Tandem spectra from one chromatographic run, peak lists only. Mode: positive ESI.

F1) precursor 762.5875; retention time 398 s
762.5974:7 760.5870:46 185.0752:6 184.0715:100

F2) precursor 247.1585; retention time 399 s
206.1310:3 188.8454:4 181.9735:3 166.1122:4 165.1107:3 163.9639:4 129.9429:4 126.0840:4 125.0882:12 124.1400:7 124.0864:100 124.0192:4 109.0736:5 80.9492:16

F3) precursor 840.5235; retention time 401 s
840.5219:59 838.6465:24 837.7023:9 837.6161:25 836.6164:43 783.5797:37 782.5696:93 724.4927:14 670.6082:20 599.5331:10 599.4965:15 460.9378:10 405.8178:9 184.0723:100

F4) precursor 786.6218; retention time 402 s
784.5684:23 783.5722:64 782.5756:66 724.4951:18 723.4942:17 619.5173:6 601.5132:5 600.5060:15 599.5064:18 578.5227:7 577.5160:6 184.0710:100 146.9794:31 86.0957:9

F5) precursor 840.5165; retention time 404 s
840.5268:100 838.6308:33 837.6240:41 836.6234:40 836.3871:12 783.5681:45 782.5723:62 724.4892:18 723.4921:52 723.4490:21 705.7513:17 327.2178:12 247.1663:13 184.0719:95

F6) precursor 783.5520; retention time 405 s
781.5649:5 781.1777:6 780.5840:9 724.5007:27 723.4919:44 644.6092:6 600.5044:20 599.4999:35 578.5303:11 577.5184:19 361.2745:6 184.0720:100 146.9794:54 126.0326:5

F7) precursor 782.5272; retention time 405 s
780.5701:16 725.5092:9 724.4911:35 723.4893:60 602.5085:6 600.5095:28 599.5013:57 577.5203:20 478.3523:7 361.2749:10 184.0731:100 164.9913:7 146.9793:23 86.0939:14

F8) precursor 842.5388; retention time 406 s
842.5420:41 840.5198:34 840.4694:12 783.5646:29 782.5658:100 756.5461:11 723.4975:24 601.5111:12 599.5418:10 599.5045:21 574.7580:11 254.8230:9 200.8536:9 146.9827:28

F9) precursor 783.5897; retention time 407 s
781.5572:10 780.6069:7 780.5560:10 725.4979:8 724.5024:21 723.4933:59 721.4838:8 600.5063:30 599.5002:60 578.5153:8 577.5145:34 475.1565:7 184.0723:100 146.9799:51

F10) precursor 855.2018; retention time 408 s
855.2126:100 852.4935:35 784.5798:37 783.5806:48 669.4955:24 445.1180:21 431.0770:25 430.0947:35 429.0991:21 373.0946:27 372.0968:21 371.1113:37 360.0396:32 355.0705:26

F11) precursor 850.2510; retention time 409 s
783.5908:20 782.5696:15 447.1184:16 446.1333:16 430.0820:18 429.0840:22 372.0867:16 371.1014:55 357.0690:15 356.0717:31 355.0683:100 301.0582:14 299.0659:37 223.0619:18

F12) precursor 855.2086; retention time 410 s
855.2096:100 446.1365:4 445.1206:6 431.0771:4 430.0937:4 374.0993:8 373.0996:10 372.0948:8 371.1032:10 359.0244:7 357.0694:8 356.0724:14 355.0682:9 299.0618:5

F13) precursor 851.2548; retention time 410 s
783.5797:15 782.5716:37 447.1141:18 446.1166:17 445.1250:15 429.0902:12 372.1058:20 371.0998:54 360.0186:14 357.0663:37 356.0665:39 355.0692:100 299.0638:22 297.0849:23

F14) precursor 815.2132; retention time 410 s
813.5788:6 812.6024:18 811.6066:30 615.4923:6 416.0247:6 415.0331:5 359.0240:6 357.0651:7 355.0705:11 285.0052:7 260.8180:7 239.0970:12 185.0748:20 184.0724:100

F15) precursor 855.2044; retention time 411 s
855.2089:100 852.2512:9 851.5720:7 430.0927:8 373.0954:11 372.1002:8 371.1032:14 357.0691:10 355.0658:11 285.0086:7 281.0479:9 281.0235:7 223.0605:10 146.9830:7

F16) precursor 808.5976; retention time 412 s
804.5612:3 783.5699:3 626.5268:2 529.8258:2 435.0883:2 185.0748:8 184.0708:100 146.9798:10 125.0020:5

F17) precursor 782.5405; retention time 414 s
780.6166:17 780.5557:20 724.5033:50 723.4952:100 600.5003:26 599.4923:48 578.5188:8 577.5160:22 362.2687:8 361.2749:12 185.0751:11 184.0697:91 146.9810:36 135.1111:11

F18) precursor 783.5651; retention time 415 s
783.5711:100 780.5515:10 779.6135:9 724.4966:28 723.4881:44 602.5262:7 600.5010:9 599.4969:42 597.4851:6 577.5177:16 420.3383:7 185.0782:7 184.0723:73 146.9802:28

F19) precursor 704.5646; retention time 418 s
704.5570:63 701.5944:36 668.6393:38 665.4752:29 629.0710:30 448.0647:31 348.8995:35 335.2135:100 225.0769:45 210.8878:34 206.9078:28 148.0394:49 139.0660:31 102.0765:45

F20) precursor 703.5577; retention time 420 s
703.5674:100 701.5394:39 659.9928:14 644.2068:11 560.3179:12 407.9714:12 364.8558:11 335.2227:11 324.9626:14 305.2479:13 300.7722:11 254.2462:12 233.8764:14 229.1434:10

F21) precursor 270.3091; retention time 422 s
254.9417:63 186.2199:100 133.9757:57 82.9421:80 80.9466:86

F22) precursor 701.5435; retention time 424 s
699.5258:89 699.4061:42 697.5186:42 572.9673:70 532.9542:44 416.0506:48 333.2021:100 331.1918:49 281.2173:55 276.7581:45 266.1459:76 184.8852:48 139.0332:61 123.0348:58

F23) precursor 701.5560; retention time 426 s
699.5288:42 698.4256:34 680.5642:33 606.4833:35 529.3508:34 449.0830:34 440.7076:40 382.8926:32 360.8849:39 337.2157:33 335.2200:77 333.1987:100 254.8237:35 216.9228:39

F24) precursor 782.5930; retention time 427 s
780.6262:9 780.5582:15 724.4988:28 723.4975:100 601.4964:9 600.5069:24 599.5024:44 577.5250:39 467.2635:8 400.2800:8 225.8844:11 184.0714:73 146.9798:64 140.9736:8

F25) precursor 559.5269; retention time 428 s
557.2557:55 516.3544:53 439.9544:52 388.8526:64 368.9439:52 361.0152:73 306.8625:55 263.0686:49 256.8173:67 254.8238:100 223.0910:50 206.8924:71 202.9657:49 149.0147:58

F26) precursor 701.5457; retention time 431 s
701.5486:100 698.9620:6 644.0374:8 621.2332:6 588.3204:5 570.4399:5 569.3636:6 531.6542:8 498.3758:6 335.2173:9 333.2023:28 247.8701:5 208.9577:5 80.9476:13

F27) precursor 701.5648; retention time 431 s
570.3806:40 569.3721:68 465.8600:21 348.3133:21 341.0034:25 336.2244:27 335.2247:53 333.1996:100 310.8401:21 291.8631:22 285.8213:28 208.8918:41 140.9067:21 138.9073:30

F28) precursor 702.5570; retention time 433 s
569.3721:17 459.0950:20 376.8577:18 356.9601:20 335.2090:23 334.2014:46 333.2018:100 313.9166:17 312.0408:20 221.9970:15 218.9231:18 148.9817:22 140.0776:24 90.9746:19

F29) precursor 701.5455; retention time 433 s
701.5441:100 660.8845:7 619.9219:14 576.8742:7 528.9556:7 527.9506:7 388.0437:7 361.0132:7 335.2160:16 334.2068:14 333.2036:34 318.1487:6 223.0570:6 204.9821:6

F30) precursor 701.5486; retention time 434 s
701.5490:100 655.0095:10 615.4825:10 579.2425:9 530.0292:10 446.1214:11 444.8520:10 371.1513:11 359.9468:10 334.2105:18 333.1998:31 266.8463:11 242.8438:12 215.9939:10

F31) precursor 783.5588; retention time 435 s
761.4108:8 725.5129:10 724.5191:17 723.4936:80 601.5031:9 600.5012:18 599.4988:62 596.5413:9 578.5114:11 577.5192:31 311.7560:7 302.0220:10 184.0721:100 146.9799:11

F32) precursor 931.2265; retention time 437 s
931.2166:86 929.2375:100 782.5731:17 631.0015:12 536.8874:10 495.8257:11 433.0214:11 371.1049:12 360.0334:14 356.7646:13 329.3248:12 198.8580:10 196.8700:10 184.0734:10

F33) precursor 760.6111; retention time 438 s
185.0763:7 184.0719:100 86.0944:2

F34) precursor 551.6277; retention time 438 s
551.6295:100 392.0397:10 374.9388:11 348.8752:9 348.7899:12 299.3542:8 298.3442:19 297.1679:10 289.0719:9 254.8325:11 230.9560:9 226.9645:9 158.9603:12 129.9861:9

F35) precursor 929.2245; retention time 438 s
929.2264:100 808.5803:12 782.5739:27 431.0881:13 429.0984:15 409.7886:13 374.1003:14 371.1046:44 357.0596:16 356.3510:11 356.0726:18 355.0669:16 300.0628:13 223.0572:11

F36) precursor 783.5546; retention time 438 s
780.5417:9 764.9315:5 725.5008:11 724.4979:34 723.4949:59 600.5108:10 599.4995:39 578.5150:8 577.5230:30 494.8781:5 433.0809:5 185.0748:7 184.0711:100 146.9804:33

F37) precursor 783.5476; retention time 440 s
724.4930:18 723.4894:42 601.5128:8 599.4989:52 577.5204:25 467.2484:13 418.6933:7 415.7735:6 239.2323:11 184.0743:100 158.9660:6 146.9811:99 125.0000:11 86.0947:7

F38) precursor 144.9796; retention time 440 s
144.9809:17 131.9585:10 126.9680:9 123.8809:7 121.9654:100 117.9716:9 116.9491:5

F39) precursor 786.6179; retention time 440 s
784.5872:17 783.5748:65 782.5642:51 724.4850:7 723.5029:9 600.5026:21 599.5037:17 578.5182:10 577.5106:10 460.7815:5 185.0764:5 184.0719:100 146.9797:28 124.9995:8

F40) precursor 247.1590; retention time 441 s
230.8942:2 189.1117:3 167.1180:4 165.1164:6 148.0847:7 134.0326:4 128.9613:4 125.0892:13 124.0863:100 123.9529:4 90.9767:3 83.0608:6

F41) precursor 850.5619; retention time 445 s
850.5512:76 784.5888:16 783.6066:23 783.5649:39 782.5800:100 782.5272:28 724.5234:14 723.5007:33 599.5012:19 585.7299:16 467.2531:14 409.7978:16 407.7884:15 146.9832:44

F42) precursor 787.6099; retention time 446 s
787.6036:12 785.5661:3 785.5355:3 784.5837:9 783.5726:11 724.5044:4 601.5111:4 600.5044:5 578.5322:6 185.0745:5 184.0721:100 166.0608:2 148.9859:2 146.9794:14

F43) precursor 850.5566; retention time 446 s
850.5640:78 847.6027:13 784.5840:16 783.5798:84 782.5624:100 724.4926:14 723.4839:20 600.5052:21 599.4990:57 577.5189:32 375.9300:14 184.0743:16 146.9803:76 86.0969:19

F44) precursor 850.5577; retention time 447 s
850.5563:59 784.5816:14 783.5724:64 782.5692:100 724.5013:24 723.4915:46 601.5062:10 599.5045:43 578.5150:10 577.5228:19 478.3222:10 226.9492:11 146.9803:43 86.0968:10

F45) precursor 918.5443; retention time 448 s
918.5331:8 850.5665:20 784.5701:10 783.5673:37 782.5700:100 724.5119:15 723.4833:26 652.7924:7 624.8627:7 599.4944:22 578.5181:14 577.5192:7 146.9799:41 90.9758:10

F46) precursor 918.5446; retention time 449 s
918.5535:8 851.5806:10 850.5717:10 784.5829:18 783.5694:36 782.5720:100 724.4892:11 723.4978:29 600.5128:9 599.5031:16 578.5394:8 577.5179:10 158.9601:13 146.9806:40

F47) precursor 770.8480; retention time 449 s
757.7968:12 668.7104:11 636.7548:11 634.8745:24 566.8943:10 498.9141:22 430.9153:56 362.9198:16 360.9165:10 294.9355:19 226.9504:75 203.9530:10 184.0712:100 158.9634:39

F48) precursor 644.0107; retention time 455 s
644.0089:100 631.7206:8 551.4070:5 441.7516:6 409.6630:7 296.9013:6 291.9614:5 287.8089:5 282.8812:5 278.8937:5 258.8317:5 214.9171:14 192.8414:5 163.0378:7

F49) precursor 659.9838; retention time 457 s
659.9882:100 630.1473:5 617.3669:5 607.7194:5 607.6221:5 596.2003:5 547.0961:6 513.2097:7 488.6672:5 340.9332:5 292.9070:5 282.8910:5 277.8304:6 230.8861:5

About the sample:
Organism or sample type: Homo sapiens
Mass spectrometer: maXis
Preparation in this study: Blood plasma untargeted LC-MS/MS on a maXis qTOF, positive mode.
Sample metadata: method: LC-MS/MS positive mode maXis; clinical group: before antibiotics; treatment: probe drugs (omeprazole, dextromethorphan, caffeine, midazolam); time: 480 min after dosing; material: blood plasma
Data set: INN - Drug Metabolism Blood
Keywords: blood, human, mass spectrometry, metabolomics, untargeted, drug metabolism
Accession: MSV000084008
